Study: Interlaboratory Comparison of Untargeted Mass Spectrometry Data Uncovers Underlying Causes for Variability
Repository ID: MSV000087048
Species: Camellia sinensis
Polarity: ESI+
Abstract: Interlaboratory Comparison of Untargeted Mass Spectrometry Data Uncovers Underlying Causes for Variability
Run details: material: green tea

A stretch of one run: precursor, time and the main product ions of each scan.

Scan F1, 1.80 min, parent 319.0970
strong (>30%): 139.039 151.040 163.038 236.000 237.958 278.984 279.990
medium (5-30%): 84.081 153.021 153.055 158.082 179.035 181.050 189.055 193.052 194.974 208.975 217.048 218.057 247.061 257.044 259.060 259.165 261.035 262.111 275.053 301.068 303.050

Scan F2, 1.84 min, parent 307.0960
strong (>30%): 139.040 221.986 249.041
medium (5-30%): 151.042 153.019 156.066 163.038 169.050 169.069 180.959 181.048 203.073 221.044 229.050 230.914 231.028 247.060 249.871 261.043 263.064 264.974 265.976 275.051 291.049 292.063
weak (<5%): 123.049 168.036 250.046

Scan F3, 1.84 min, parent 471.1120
strong (>30%): 153.019 319.082
medium (5-30%): 139.040 151.040 163.040 245.044 259.061 261.076 301.071 303.052 320.086
weak (<5%): 152.042 154.021 179.033 181.048 191.071 193.048 205.050 219.066 243.064 260.061 283.059 287.052 302.075 305.071 309.142 321.090

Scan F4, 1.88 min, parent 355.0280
strong (>30%): 139.038 337.000
medium (5-30%): 153.021 163.040 175.114 176.974 191.031 192.958 200.985 216.982 217.045 218.988 228.037 232.020 234.961 247.062 251.976 257.042 260.985 271.022 271.060 272.063 289.070 302.073 309.072 327.024 335.998 338.005

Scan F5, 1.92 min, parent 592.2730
strong (>30%): 250.108 418.150
medium (5-30%): 251.110 262.108 400.139 401.141 419.152
weak (<5%): 205.050 420.155

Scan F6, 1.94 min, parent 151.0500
strong (>30%): 72.938 113.964 123.045 133.029
medium (5-30%): 77.039 95.051 107.050 111.970 124.046 125.061
weak (<5%): 67.054 70.942 70.958 79.053 84.056 97.066 105.034 111.986 125.025 134.032 134.062 135.043 135.055

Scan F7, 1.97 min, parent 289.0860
strong (>30%): 139.039
medium (5-30%): 123.044 151.041 158.081 163.036 179.071 205.050
weak (<5%): 111.008 140.037 140.046 147.041 165.016 179.036 200.982 203.070 206.938 206.995 207.067 208.955 229.049 229.153 243.172 247.057 259.062 271.059

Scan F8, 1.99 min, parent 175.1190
strong (>30%): 116.071
medium (5-30%): 72.046 84.044 117.076 121.065 135.046 135.080 147.045 149.023 149.061 158.080
weak (<5%): 91.055 96.964 107.051 109.069 116.967 117.069 117.934 119.045 129.102 130.050 131.051 133.028 134.964 136.083 151.040 159.042 159.085

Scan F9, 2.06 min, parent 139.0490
strong (>30%): 93.034 98.962 98.984 102.014 111.045
medium (5-30%): 65.039 67.054 83.050 97.970 100.958 112.049 121.028
weak (<5%): 60.983 68.997 77.003 80.971 95.048 96.960 101.960 123.039

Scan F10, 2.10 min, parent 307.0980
strong (>30%): 112.076 139.040
medium (5-30%): 140.043 151.038 163.042 166.085 182.051 214.077 289.072
weak (<5%): 113.077 123.045 157.076 158.059 158.082 163.029 169.051 175.087 181.045 181.055 195.069 200.057 215.077 223.060 247.063 248.055 261.089 293.115

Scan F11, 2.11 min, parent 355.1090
strong (>30%): 112.077
medium (5-30%): 139.040 168.007 193.047 198.023 212.001 216.032 230.050 277.066 295.074 309.091 317.025
weak (<5%): 103.077 113.081 137.060 158.083 168.017 176.965 184.005 228.049 229.969 249.068 249.080 279.084 314.935 314.996 327.094 327.116

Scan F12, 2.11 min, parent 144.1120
strong (>30%): 84.081 112.077
medium (5-30%): 71.050 84.045 113.080
weak (<5%): 99.045 112.107
